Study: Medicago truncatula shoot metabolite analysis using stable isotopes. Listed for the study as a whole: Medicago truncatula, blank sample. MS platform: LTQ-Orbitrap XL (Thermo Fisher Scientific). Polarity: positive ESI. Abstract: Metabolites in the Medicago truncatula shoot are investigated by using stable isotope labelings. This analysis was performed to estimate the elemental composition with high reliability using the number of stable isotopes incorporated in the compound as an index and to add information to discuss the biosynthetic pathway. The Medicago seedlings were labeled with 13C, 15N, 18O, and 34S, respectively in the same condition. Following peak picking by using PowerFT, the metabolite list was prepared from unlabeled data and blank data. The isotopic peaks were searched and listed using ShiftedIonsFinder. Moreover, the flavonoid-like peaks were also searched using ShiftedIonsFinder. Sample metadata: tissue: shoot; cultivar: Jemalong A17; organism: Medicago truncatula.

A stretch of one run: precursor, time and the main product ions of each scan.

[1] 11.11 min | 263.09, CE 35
LARGE (10-100%): 245.12 120.12 219.11 202.07 183.10 246.15 155.07 199.11 101.99 217.04 205.12 156.03 100.06 146.13

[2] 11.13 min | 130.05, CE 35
LARGE (10-100%): 83.95
SMALL (0-10%): 102.04

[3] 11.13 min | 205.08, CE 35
LARGE (10-100%): 188.04 144.08 159.94 75.05 121.06 103.10 189.12
SMALL (0-10%): 165.01 145.05 162.13 183.02 119.02 73.97 102.26

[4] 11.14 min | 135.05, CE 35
LARGE (10-100%): 88.95 116.94
SMALL (0-10%): 107.06

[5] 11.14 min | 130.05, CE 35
LARGE (10-100%): 84.95
SMALL (0-10%): 112.98 114.12

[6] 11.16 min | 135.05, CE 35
LARGE (10-100%): 88.97 117.04
SMALL (0-10%): 106.98 87.94

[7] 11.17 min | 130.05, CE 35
LARGE (10-100%): 84.95
SMALL (0-10%): 112.99 103.09

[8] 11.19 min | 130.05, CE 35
LARGE (10-100%): 83.98
SMALL (0-10%): 102.09

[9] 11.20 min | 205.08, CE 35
LARGE (10-100%): 188.01 144.08 159.89 75.06 121.15 103.06 189.14
SMALL (0-10%): 164.99 145.09 74.06 182.97 162.06 120.04 116.10

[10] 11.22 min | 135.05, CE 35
LARGE (10-100%): 88.95 88.05 116.96 107.02
SMALL (0-10%): 90.06 115.92 118.01

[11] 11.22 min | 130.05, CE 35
LARGE (10-100%): 83.96
SMALL (0-10%): 111.97 102.01

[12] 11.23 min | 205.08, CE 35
LARGE (10-100%): 144.05 188.03 159.08 73.98 120.06 102.04 187.01 161.10
SMALL (0-10%): 182.03 177.10 196.08 149.00 169.08 163.06

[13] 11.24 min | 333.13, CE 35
LARGE (10-100%): 315.20
SMALL (0-10%): 171.15 153.10 109.09

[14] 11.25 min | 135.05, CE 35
LARGE (10-100%): 89.00 88.05 116.99 106.95
SMALL (0-10%): 89.98 115.99 117.99 93.05

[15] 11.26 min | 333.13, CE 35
LARGE (10-100%): 315.20
SMALL (0-10%): 171.12 153.13 109.08 137.12

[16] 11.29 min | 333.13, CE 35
LARGE (10-100%): 315.22
SMALL (0-10%): 171.13 228.50 153.08 109.09 137.03

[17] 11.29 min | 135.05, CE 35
LARGE (10-100%): 88.98 116.97
SMALL (0-10%): 106.99

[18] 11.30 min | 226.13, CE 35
LARGE (10-100%): 208.83 162.94

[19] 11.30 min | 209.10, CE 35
LARGE (10-100%): 162.95 191.07 188.51 193.06 144.98
SMALL (0-10%): 197.39 167.09 86.98 181.20 149.14 151.11 153.01 168.03

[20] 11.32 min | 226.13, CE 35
LARGE (10-100%): 208.85 163.05

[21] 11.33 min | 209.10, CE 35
LARGE (10-100%): 162.93 190.97 145.03
SMALL (0-10%): 188.57 193.06 197.33 87.10 151.09

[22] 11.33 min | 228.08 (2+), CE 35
LARGE (10-100%): 205.14 184.14
SMALL (0-10%): 196.07 166.03 169.10 182.08 219.11 174.90 307.12

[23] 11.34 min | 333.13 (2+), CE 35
LARGE (10-100%): 315.21 228.46
SMALL (0-10%): 314.40 153.13 171.08 229.14 109.04

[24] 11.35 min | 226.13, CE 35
LARGE (10-100%): 208.85 163.01

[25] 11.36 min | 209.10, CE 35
LARGE (10-100%): 162.96 145.07 191.07
SMALL (0-10%): 193.12 86.96 188.51 167.14

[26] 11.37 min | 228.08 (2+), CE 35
LARGE (10-100%): 205.18 184.17
SMALL (0-10%): 169.07 196.18 166.10 182.09 161.03 219.07 307.14

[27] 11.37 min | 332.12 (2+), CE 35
LARGE (10-100%): 228.29
SMALL (0-10%): 314.20

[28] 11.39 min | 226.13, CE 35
LARGE (10-100%): 208.98 208.38 162.99

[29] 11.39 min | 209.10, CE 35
LARGE (10-100%): 162.90 145.09
SMALL (0-10%): 191.09 188.61 193.10 87.02 151.16

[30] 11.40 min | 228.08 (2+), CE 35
LARGE (10-100%): 205.16 184.11
SMALL (0-10%): 196.14 169.16 166.06 182.05 219.14 175.01

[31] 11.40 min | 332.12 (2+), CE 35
LARGE (10-100%): 228.25
SMALL (0-10%): 314.25

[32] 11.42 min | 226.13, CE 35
LARGE (10-100%): 208.98 163.04 208.35

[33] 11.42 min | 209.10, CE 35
LARGE (10-100%): 162.96 145.06
SMALL (0-10%): 191.07 86.97 193.02

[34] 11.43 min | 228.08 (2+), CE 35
LARGE (10-100%): 205.13 184.12
SMALL (0-10%): 196.16 166.11 169.13 182.07 219.07 307.09

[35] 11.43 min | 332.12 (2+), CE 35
LARGE (10-100%): 228.32
SMALL (0-10%): 314.16

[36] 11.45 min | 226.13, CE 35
LARGE (10-100%): 208.89 162.98

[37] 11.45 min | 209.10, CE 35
LARGE (10-100%): 162.92 145.02
SMALL (0-10%): 191.02 87.04 193.03

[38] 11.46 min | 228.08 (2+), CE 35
LARGE (10-100%): 205.10 184.13
SMALL (0-10%): 196.17 169.13 166.10 182.11 219.16

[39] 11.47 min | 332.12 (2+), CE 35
LARGE (10-100%): 228.29
SMALL (0-10%): 314.23

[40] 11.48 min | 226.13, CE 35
LARGE (10-100%): 208.85 163.02

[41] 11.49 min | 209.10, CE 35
LARGE (10-100%): 163.11 191.11 144.98 162.50
SMALL (0-10%): 87.12 193.03 181.07 167.06 149.10 151.14 190.40

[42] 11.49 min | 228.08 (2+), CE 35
LARGE (10-100%): 205.14 184.15
SMALL (0-10%): 196.11 169.18 166.06 182.07 307.09 219.03 161.08

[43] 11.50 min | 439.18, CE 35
LARGE (10-100%): 231.19 421.14
SMALL (0-10%): 393.02 335.14

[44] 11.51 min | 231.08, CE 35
LARGE (10-100%): 143.04 206.98 213.07 159.09 174.17 212.12 189.21 186.17 142.11 214.10 189.97 158.10 185.13 209.46

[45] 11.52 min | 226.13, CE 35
LARGE (10-100%): 208.89 163.02

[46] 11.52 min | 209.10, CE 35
LARGE (10-100%): 162.93 191.05 145.02 87.00 193.12
SMALL (0-10%): 167.10 149.13 192.15 151.16 188.43 181.20 168.07 173.38

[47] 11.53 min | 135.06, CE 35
LARGE (10-100%): 88.97 117.00
SMALL (0-10%): 106.99 88.13

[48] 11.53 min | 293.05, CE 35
LARGE (10-100%): 247.07 264.79
SMALL (0-10%): 275.09

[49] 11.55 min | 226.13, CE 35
LARGE (10-100%): 208.92 163.05 208.29
SMALL (0-10%): 180.10

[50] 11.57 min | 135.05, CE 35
LARGE (10-100%): 88.96 116.95
SMALL (0-10%): 107.05

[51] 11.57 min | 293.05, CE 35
LARGE (10-100%): 247.11 264.75
SMALL (0-10%): 275.06

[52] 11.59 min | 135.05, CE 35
LARGE (10-100%): 88.96 117.03
SMALL (0-10%): 107.00

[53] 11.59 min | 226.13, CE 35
LARGE (10-100%): 208.89 163.03 208.24
SMALL (0-10%): 180.12

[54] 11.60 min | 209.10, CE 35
LARGE (10-100%): 162.95 191.08 87.06 193.11 144.95
SMALL (0-10%): 149.10 192.39 151.22 181.20 167.06 185.88 136.92 168.01 188.48

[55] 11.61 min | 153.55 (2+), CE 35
LARGE (10-100%): 135.05 109.02 95.02 125.08 136.03
SMALL (0-10%): 107.08 111.03 92.97 97.06 112.00 145.11 130.37 144.46 81.09

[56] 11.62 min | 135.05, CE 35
LARGE (10-100%): 88.99 88.02 116.97
SMALL (0-10%): 107.00 90.05 115.93 87.08

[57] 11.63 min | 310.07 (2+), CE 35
LARGE (10-100%): 300.97 131.07 359.12 489.13 278.19 244.95 247.11 358.17 271.93 488.14 277.55 543.28 130.10 413.20

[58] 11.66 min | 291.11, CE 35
LARGE (10-100%): 128.98 273.12 185.16
SMALL (0-10%): 245.28 268.58 274.25 258.82 189.19 249.44 260.10 255.21 263.05 275.32 248.50

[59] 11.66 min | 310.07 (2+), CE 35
LARGE (10-100%): 131.07 300.94 359.16 277.97 271.93 358.20 489.14 244.92 488.17 247.19 543.27 413.11 130.06 542.25

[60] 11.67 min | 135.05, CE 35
LARGE (10-100%): 88.97 116.98
SMALL (0-10%): 107.11

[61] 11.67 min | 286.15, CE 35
LARGE (10-100%): 269.09 268.49 106.96

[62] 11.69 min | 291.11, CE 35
LARGE (10-100%): 128.96 272.91 185.08
SMALL (0-10%): 276.31 268.65 274.24 275.27 250.19 189.20 245.11 291.32 259.26 171.22 233.27

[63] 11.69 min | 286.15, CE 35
LARGE (10-100%): 268.94 107.11

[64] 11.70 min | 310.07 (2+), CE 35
LARGE (10-100%): 300.97 131.00 359.19 277.92 489.08 271.97 358.16 244.98 488.12 247.15 413.28 543.21
SMALL (0-10%): 129.98 360.24

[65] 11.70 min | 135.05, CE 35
LARGE (10-100%): 88.96 116.98
SMALL (0-10%): 107.06

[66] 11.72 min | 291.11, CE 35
LARGE (10-100%): 129.11 185.18 273.18 274.43
SMALL (0-10%): 205.23 263.18 268.72 281.82 272.37 245.05 247.22 241.25 249.27 189.09

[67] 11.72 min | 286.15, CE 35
LARGE (10-100%): 269.07 107.03 268.43

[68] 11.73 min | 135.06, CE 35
LARGE (10-100%): 88.98 116.97
SMALL (0-10%): 106.96 88.19

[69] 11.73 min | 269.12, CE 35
LARGE (10-100%): 107.02 251.19 225.13
SMALL (0-10%): 89.03 233.22 240.62 227.22 250.53 223.13 252.24 228.16 253.27 226.07 215.18

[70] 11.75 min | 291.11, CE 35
LARGE (10-100%): 129.02 273.01 185.04
SMALL (0-10%): 274.20 230.42 247.06 249.22 275.26 245.29 171.23 244.59 241.23 195.15 263.46

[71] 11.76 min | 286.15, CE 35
LARGE (10-100%): 269.14 268.41 107.01

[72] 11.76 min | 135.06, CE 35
LARGE (10-100%): 88.97 117.02
SMALL (0-10%): 107.02 88.08

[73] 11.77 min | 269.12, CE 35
LARGE (10-100%): 107.03 251.16 225.13 241.20
SMALL (0-10%): 89.02 233.21 252.12 223.05 227.23 255.27 269.19 224.06 240.39 253.16

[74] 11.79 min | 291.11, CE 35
LARGE (10-100%): 129.09 273.08 185.02 274.28 245.03 205.20 189.14 263.12 247.20
SMALL (0-10%): 282.19 229.22 277.31 231.16 217.34

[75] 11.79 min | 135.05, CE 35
LARGE (10-100%): 88.96 117.05
SMALL (0-10%): 106.96

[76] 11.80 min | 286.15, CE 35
LARGE (10-100%): 269.10 268.29 107.07
SMALL (0-10%): 242.16 166.21 244.35

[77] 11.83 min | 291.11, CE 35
LARGE (10-100%): 273.04 129.06 205.11 244.97 274.27 247.08 228.82 189.03 185.17 275.29 281.94 263.07
SMALL (0-10%): 201.24 227.09

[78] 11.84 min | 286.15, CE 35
LARGE (10-100%): 269.10 268.27 107.11
SMALL (0-10%): 166.11 277.36 242.07 241.22 271.12 244.27 240.11 182.17 258.35 257.14 243.20

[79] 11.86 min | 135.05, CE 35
LARGE (10-100%): 89.00 87.99 116.99 106.97
SMALL (0-10%): 87.02 90.09 115.99 114.71 93.12

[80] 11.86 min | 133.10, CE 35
LARGE (10-100%): 87.01
SMALL (0-10%): 115.09

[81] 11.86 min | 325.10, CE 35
LARGE (10-100%): 195.08 177.04
SMALL (0-10%): 307.10 194.07 159.08 235.09

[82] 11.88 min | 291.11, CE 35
LARGE (10-100%): 273.04 129.09 274.29 245.17 205.18 262.93 189.06 250.20
SMALL (0-10%): 247.11 135.07 231.21 185.16 255.07 229.24

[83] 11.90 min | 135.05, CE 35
LARGE (10-100%): 89.00 117.06
SMALL (0-10%): 106.99 88.33

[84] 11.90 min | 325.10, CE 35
LARGE (10-100%): 195.01 177.09
SMALL (0-10%): 194.27 307.20 159.12 235.08

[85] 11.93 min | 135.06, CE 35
LARGE (10-100%): 88.92 116.93
SMALL (0-10%): 106.98

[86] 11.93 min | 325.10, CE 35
LARGE (10-100%): 195.05 177.04
SMALL (0-10%): 307.21 159.11 194.17 235.01 278.98

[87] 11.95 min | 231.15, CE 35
LARGE (10-100%): 143.06 213.18 70.97 171.07
SMALL (0-10%): 125.14 189.95 159.04 115.11 203.09 187.12 127.12 184.97 231.09 214.20

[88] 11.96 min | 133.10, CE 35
LARGE (10-100%): 87.02 86.11
SMALL (0-10%): 88.03

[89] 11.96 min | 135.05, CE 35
LARGE (10-100%): 88.97 116.92
SMALL (0-10%): 107.00 87.05

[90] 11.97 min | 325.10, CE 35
LARGE (10-100%): 195.03 177.05 307.18
SMALL (0-10%): 159.03 235.13 278.98

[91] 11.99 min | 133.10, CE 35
LARGE (10-100%): 87.07 86.09
SMALL (0-10%): 88.08
